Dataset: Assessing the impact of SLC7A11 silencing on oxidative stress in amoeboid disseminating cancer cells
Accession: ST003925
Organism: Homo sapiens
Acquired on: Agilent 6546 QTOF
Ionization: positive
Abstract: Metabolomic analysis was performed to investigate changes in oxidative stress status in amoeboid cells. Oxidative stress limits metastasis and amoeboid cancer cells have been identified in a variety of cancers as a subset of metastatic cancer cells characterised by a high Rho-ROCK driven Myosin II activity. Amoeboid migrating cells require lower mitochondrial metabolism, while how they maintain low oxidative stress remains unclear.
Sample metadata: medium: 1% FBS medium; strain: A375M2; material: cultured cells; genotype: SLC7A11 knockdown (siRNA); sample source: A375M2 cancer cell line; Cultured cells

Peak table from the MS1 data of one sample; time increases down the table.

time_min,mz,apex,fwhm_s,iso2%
4.71,296.939,3.8e3,11,-
4.73,564.046,7.3e3,4,-
4.73,315.952,5.0e3,9,-
4.73,755.975,4.6e3,4,-
4.73,220.944,4.6e3,64,-
4.73,340.269,4.4e3,4,-
4.74,144.101,1.9e4,4,-
4.74,198.036,1.9e4,4,-
4.74,271.211,1.9e4,5,-
4.74,209.127,1.8e4,5,-
4.74,381.081,1.8e4,4,-
4.74,229.154,1.6e4,4,-
4.74,192.997,1.5e4,7,-
4.74,405.207,1.4e4,4,-
4.74,236.997,1.4e4,4,-
4.74,330.201,1.3e4,4,-
4.74,254.997,1.3e4,5,-
4.74,100.010,1.2e4,4,-
4.74,389.964,1.2e4,4,-
4.74,167.018,1.1e4,7,-
4.74,582.906,9.9e3,5,-
4.74,197.127,9.0e3,4,-
4.74,139.023,8.3e3,4,-
4.74,428.034,8.1e3,4,-
4.74,105.000,7.6e3,4,-
4.74,686.093,7.2e3,4,-
4.74,330.011,6.9e3,4,-
4.74,211.008,6.7e3,5,-
4.74,542.066,6.6e3,4,-
4.74,112.050,6.5e3,5,-
4.74,118.086,6.3e3,6,-
4.74,348.069,6.2e3,4,-
4.74,254.185,6.0e3,4,-
4.74,604.890,5.8e3,4,-
4.74,269.109,5.7e3,11,-
4.74,102.127,5.6e3,5,-
4.74,313.222,5.6e3,5,-
4.74,281.123,5.3e3,4,-
4.74,316.939,4.9e3,9,-
4.74,241.078,4.7e3,4,-
4.74,412.948,4.3e3,6,-
4.74,126.947,4.2e3,12,-
4.74,434.941,4.1e3,4,-
4.74,321.164,4.0e3,5,-
4.74,626.871,3.9e3,4,-
4.76,428.923,1.3e4,6,-
4.76,390.966,1.3e4,4,-
4.76,123.067,1.2e4,5,-
4.76,111.007,1.1e4,4,-
4.76,385.073,1.0e4,4,-
4.76,444.890,9.4e3,4,-
4.76,555.019,8.1e3,4,-
4.76,137.046,7.8e3,4,-
4.76,313.062,7.5e3,5,-
4.76,139.002,7.1e3,4,-
4.76,178.085,6.9e3,4,-
4.76,107.072,6.7e3,5,-
4.76,122.059,6.5e3,4,-
4.76,124.990,5.4e3,4,-
4.76,105.044,5.1e3,4,-
4.76,368.972,5.1e3,4,-
4.76,195.001,4.1e3,4,-
4.76,187.106,3.8e3,5,-
4.78,314.206,1.9e4,6,-
4.78,641.145,1.5e4,6,-
4.78,102.091,1.2e4,4,-
4.78,424.100,1.1e4,5,-
4.78,490.122,9.1e3,6,-
4.78,186.021,8.3e3,6,-
4.78,361.080,7.3e3,6,-
4.78,116.089,6.1e3,14,-
4.78,311.093,5.6e3,5,-
4.78,613.155,4.2e3,5,-
4.78,412.086,4.0e3,5,-
4.79,250.037,6.4e3,7,-
4.79,204.031,4.7e3,8,-
4.79,396.874,4.3e3,7,-
4.81,156.076,1.8e4,5,-
4.81,110.071,1.1e4,5,-
4.83,453.316,7.2e3,10,-
4.83,248.148,5.1e3,9,-
4.83,338.144,4.6e3,7,-
4.83,182.927,4.6e3,30,-
4.84,304.987,8.9e3,6,-
4.84,178.016,6.6e3,7,-
4.84,258.109,6.6e3,10,-
4.84,225.017,5.7e3,8,-
4.84,816.899,3.9e3,8,-
4.86,539.076,1.8e4,6,-
4.86,502.926,1.8e4,9,12
4.86,715.039,1.4e4,6,-
4.86,640.942,1.3e4,11,13
4.86,470.992,1.3e4,7,-
4.86,662.919,1.1e4,12,-
4.86,678.888,9.5e3,11,-
4.86,450.991,9.2e3,8,-
4.86,773.172,9.0e3,4,-
4.86,567.076,8.5e3,5,-
4.86,508.941,8.2e3,10,-
4.86,492.977,8.0e3,9,-
4.86,501.129,7.9e3,5,-
4.86,545.092,7.8e3,6,-
4.86,752.986,7.0e3,5,-
4.86,684.902,6.9e3,13,-
4.86,737.017,6.2e3,5,-
4.86,293.008,5.6e3,6,-
4.86,561.058,5.5e3,5,-
4.86,721.053,5.2e3,6,-
4.86,233.058,5.0e3,7,-
4.86,891.000,4.9e3,4,-
4.86,646.950,4.4e3,9,-
4.86,912.982,4.4e3,5,-
4.86,838.881,4.4e3,15,-
4.86,668.939,4.3e3,13,-
4.86,706.883,4.3e3,14,-
4.86,928.946,4.1e3,7,-
4.86,789.136,3.9e3,4,-
4.86,480.949,3.8e3,8,-
4.88,183.112,1.9e4,7,-
4.88,418.057,1.8e4,6,-
4.88,209.058,9.8e3,6,-
4.88,303.071,8.7e3,5,-
4.88,402.080,8.5e3,5,-
4.88,214.001,7.3e3,6,-
4.88,699.067,6.5e3,5,-
4.88,281.088,5.8e3,7,-
4.88,854.851,5.5e3,13,-
4.88,311.007,5.4e3,8,-
4.88,449.999,5.3e3,6,-
4.88,624.969,4.6e3,14,-
4.88,115.122,4.5e3,17,-
4.88,860.861,4.3e3,9,-
4.88,743.033,4.2e3,6,-
4.88,468.950,4.0e3,7,-
4.89,167.996,1.3e4,5,-
4.89,121.991,9.7e3,6,-
4.89,327.982,6.9e3,7,-
4.89,198.024,6.3e3,7,-
4.89,427.032,5.1e3,12,-
4.89,473.000,4.8e3,6,-
4.89,646.961,4.2e3,9,-
4.89,514.958,4.2e3,13,-
4.89,626.773,3.9e3,5,-
4.91,365.940,1.0e4,7,-
4.91,381.906,1.0e4,6,-
4.91,140.001,9.4e3,9,-
4.91,235.074,8.8e3,7,-
4.91,257.055,8.5e3,7,-
4.91,214.154,7.8e3,22,-
4.91,519.922,6.5e3,8,-
4.91,174.013,4.4e3,6,-
4.91,557.868,4.1e3,7,-
4.93,127.086,8.7e3,9,-
4.93,418.873,5.8e3,6,-
4.93,127.050,5.5e3,7,-
4.93,204.089,5.1e3,5,-
4.93,489.095,5.1e3,9,-
4.93,239.042,4.4e3,13,-
4.93,226.071,4.2e3,8,-
4.94,102.054,1.4e4,8,-
4.94,245.050,1.3e4,7,-
4.94,105.000,9.7e3,8,-
4.94,239.033,8.5e3,8,-
4.94,100.039,8.1e3,7,-
4.94,590.959,6.1e3,7,-
4.94,352.933,5.9e3,40,-
4.94,144.992,5.5e3,6,-
4.94,156.093,5.0e3,7,-
4.94,612.937,4.8e3,9,-
4.94,399.018,4.5e3,6,-
4.94,458.959,4.2e3,14,-
4.96,436.976,1.0e4,7,-
4.96,195.031,9.0e3,6,-
4.96,173.091,6.8e3,8,-
4.96,452.943,5.8e3,7,-
4.96,451.147,5.5e3,7,-
4.96,377.050,3.8e3,8,-
4.99,408.941,5.0e3,8,-
5.01,295.045,5.1e3,4,-
5.04,143.081,1.0e4,11,-
5.06,237.083,7.5e3,9,-
5.06,153.101,6.8e3,10,-
5.06,552.851,3.9e3,8,-
5.08,101.070,1.0e4,7,-
5.08,143.117,9.4e3,9,-
5.08,215.101,8.0e3,10,-
5.08,196.115,4.6e3,22,-
5.09,466.774,3.8e3,24,-
5.13,226.896,4.0e3,87,-
5.14,572.856,4.7e3,12,-
5.14,414.849,3.8e3,23,-
5.16,314.876,3.9e3,26,-
5.18,100.963,6.7e3,61,-
5.19,140.949,1.5e4,183,-
5.19,462.840,3.8e3,44,-
5.19,283.138,3.8e3,20,-
5.21,241.117,9.3e3,21,-
5.21,394.850,7.3e3,116,-
5.21,130.097,4.8e3,22,-
5.21,808.747,4.0e3,95,-
5.23,185.892,4.6e3,12,-
5.23,510.825,4.4e3,110,-
5.23,802.745,4.3e3,11,-
5.24,456.825,1.1e4,112,-
5.24,398.873,7.9e3,124,-
5.24,326.868,5.0e3,107,-
5.26,213.068,4.6e3,15,-
5.26,370.103,3.8e3,19,-
5.28,396.885,8.4e3,19,-
5.29,348.121,1.4e4,14,-
5.29,109.942,6.2e3,97,-
5.29,259.073,4.5e3,18,-
5.31,198.918,4.2e3,45,-
5.33,588.822,1.4e4,119,-
5.34,413.851,3.9e3,37,-
5.36,550.867,5.1e3,44,-
5.36,824.713,5.0e3,96,-
5.38,590.806,5.0e3,36,-
5.38,786.764,4.8e3,41,-
5.38,332.830,3.8e3,69,-
5.39,253.078,1.7e4,22,-
5.39,632.786,8.0e3,92,-
5.39,764.792,5.5e3,10,-
5.39,375.904,4.1e3,115,-
5.41,196.916,1.5e4,79,-
5.41,742.805,4.1e3,76,-
5.43,610.805,1.1e4,114,-
5.43,394.839,5.1e3,27,-
5.43,472.792,3.9e3,31,-
5.43,478.807,3.9e3,91,-
5.44,130.049,5.0e3,11,-
5.44,416.833,3.9e3,68,-
5.46,158.968,9.2e3,156,-
5.46,212.052,6.3e3,12,-
5.46,572.859,4.2e3,39,-
5.46,157.096,3.9e3,17,-
5.48,218.888,1.1e4,120,-
5.48,394.875,4.3e3,11,-
5.48,676.750,4.2e3,69,-
5.48,786.778,4.2e3,19,-
5.48,830.729,4.1e3,51,-
5.49,374.915,9.8e3,101,-
5.49,231.096,9.7e3,19,-
5.49,648.752,7.3e3,110,-
5.49,780.752,5.4e3,101,-
5.49,572.853,4.9e3,40,-
5.51,264.898,5.7e3,73,-
5.51,128.070,4.9e3,19,-
5.53,185.100,4.5e3,17,-
5.53,594.837,4.2e3,99,-
5.54,121.050,1.8e4,102,-
5.54,410.817,9.6e3,116,-
5.54,186.095,5.9e3,17,-
5.54,780.757,5.0e3,20,-
5.54,216.921,4.7e3,90,-
5.56,396.895,8.3e3,45,-
5.56,642.737,6.0e3,58,-
5.56,376.902,5.7e3,8,-
5.56,959.960,5.6e3,50,-
5.58,922.005,1.1e4,123,-
5.58,224.885,6.6e3,72,-
5.58,786.765,4.5e3,55,-
5.58,314.877,4.3e3,47,-
5.59,225.902,4.0e3,36,-
5.59,220.944,3.8e3,10,-
5.61,626.770,9.6e3,98,-
5.61,846.700,3.8e3,13,-
5.63,198.962,6.3e3,72,-
5.63,212.879,5.6e3,94,-
5.64,122.913,4.0e3,41,-
5.66,846.694,4.1e3,51,-
5.68,321.872,5.0e3,61,-
5.69,450.809,1.1e4,112,-
5.69,802.731,6.1e3,48,-
5.69,178.896,3.9e3,34,-
5.71,372.870,1.2e4,164,-
5.74,444.799,5.4e3,97,-
5.74,552.855,4.8e3,150,-
5.76,472.792,4.3e3,51,-
5.76,252.872,3.8e3,45,-
5.78,840.679,3.8e3,62,-
5.79,396.885,7.8e3,57,-
5.79,802.729,4.5e3,10,-
5.79,670.733,4.4e3,53,-
5.79,413.850,4.2e3,53,-
5.81,418.877,8.9e3,195,-
5.81,300.177,5.8e3,8,-
5.81,266.926,4.3e3,117,-
5.83,233.891,7.4e3,76,-
5.83,332.856,3.9e3,51,-
5.84,394.871,4.0e3,114,-
5.88,824.718,5.5e3,14,-
5.88,320.851,5.0e3,85,-
5.88,296.915,4.1e3,27,-
5.89,340.845,4.3e3,23,-
5.91,434.843,1.9e4,149,-
5.91,642.737,5.4e3,64,-
5.93,196.916,1.5e4,16,-
5.93,414.849,4.8e3,12,-
5.93,846.694,4.3e3,41,-
5.94,198.911,3.9e3,11,-
5.96,604.790,1.2e4,195,-
5.96,314.878,3.9e3,47,-
5.98,356.891,4.9e3,51,-
5.98,572.852,3.9e3,28,-
5.98,550.871,3.8e3,7,-
5.99,203.222,3.8e3,49,-
6.01,340.846,4.3e3,21,-
6.03,670.736,4.6e3,66,-
6.04,218.910,7.8e3,123,-
6.04,129.138,6.0e3,51,-
6.06,676.752,4.1e3,17,-
6.08,396.896,6.9e3,31,-
6.08,840.683,4.2e3,17,-
6.08,394.839,3.9e3,19,-
6.09,418.867,5.8e3,11,-
6.09,802.728,5.5e3,38,-
6.11,959.960,6.0e3,60,-
6.11,654.769,5.2e3,73,-
6.13,112.111,4.1e3,27,-
6.14,258.881,9.1e3,112,-
6.14,304.886,8.0e3,104,-
6.14,197.923,6.3e3,106,-
6.16,236.909,6.9e3,22,-
6.18,169.096,1.4e4,19,-
6.18,199.940,6.0e3,112,-
6.18,764.791,3.8e3,39,-
6.19,406.852,5.6e3,111,-
6.21,282.892,7.9e3,136,25
6.21,802.732,4.3e3,83,-
6.23,252.143,1.3e4,101,-
6.26,200.937,7.1e3,103,-
6.26,632.788,6.8e3,37,-
6.29,535.985,5.2e3,25,-
6.29,130.049,4.9e3,12,-
6.34,322.075,4.7e3,24,-
6.34,416.829,4.1e3,8,-
6.36,110.008,9.6e3,78,-
6.36,572.858,5.0e3,36,-
6.38,450.821,4.1e3,13,-
6.39,271.916,4.5e3,71,-
6.39,360.023,4.2e3,22,-
6.41,236.909,5.3e3,10,-
6.41,786.766,4.1e3,71,-
6.43,376.901,6.5e3,20,-
6.43,590.803,4.5e3,41,-
6.43,786.766,4.1e3,47,-
6.46,374.916,8.4e3,41,-
6.46,344.070,5.7e3,11,-
6.46,356.893,3.9e3,43,-
6.48,205.911,3.9e3,5,-
6.51,428.033,3.8e3,21,-
6.54,244.945,5.0e3,59,-
6.54,765.866,4.7e3,15,-
6.56,176.979,8.1e3,115,-
6.56,765.873,4.6e3,31,-
6.56,296.863,4.5e3,26,-
6.56,136.069,3.9e3,18,-
6.56,781.836,3.9e3,30,-
6.58,216.897,7.7e3,35,-
6.58,418.866,5.6e3,11,-
6.64,334.809,5.3e3,35,-
6.66,327.077,7.2e3,8,-
6.66,759.857,5.9e3,36,-
6.66,550.870,4.5e3,37,-
6.68,246.933,1.4e4,198,-
6.68,721.910,9.6e3,34,-
6.68,551.962,5.9e3,26,-
6.68,648.761,4.5e3,17,-
6.69,629.899,4.3e3,26,-
6.71,376.901,5.9e3,20,-
6.71,759.865,5.1e3,6,-
6.71,392.883,5.0e3,17,-
6.71,137.064,4.0e3,24,-
6.73,198.962,6.2e3,52,-
6.73,228.923,4.3e3,145,-
6.74,743.891,8.8e3,32,-
6.76,567.929,1.5e4,34,-
6.76,176.979,7.9e3,59,-
6.76,236.148,4.9e3,16,-
6.78,529.982,1.2e4,36,-
6.78,282.904,4.3e3,112,-
6.78,414.857,3.8e3,29,-
6.79,589.911,6.8e3,27,-
6.79,330.058,5.0e3,26,-
6.79,328.269,4.6e3,37,-
6.79,919.849,4.3e3,27,-
6.83,226.068,1.8e4,5,-
6.83,127.072,1.4e4,26,-
6.83,102.127,1.3e4,4,-
6.83,465.206,1.3e4,5,-
6.83,396.259,1.3e4,4,-
6.83,225.084,1.1e4,5,-
6.83,228.083,1.0e4,6,-
6.83,158.153,9.1e3,4,-
6.83,139.072,7.5e3,5,-
6.83,152.070,7.2e3,5,-
6.83,152.056,6.0e3,6,-
6.83,549.967,5.2e3,6,-
6.83,222.084,4.3e3,6,-
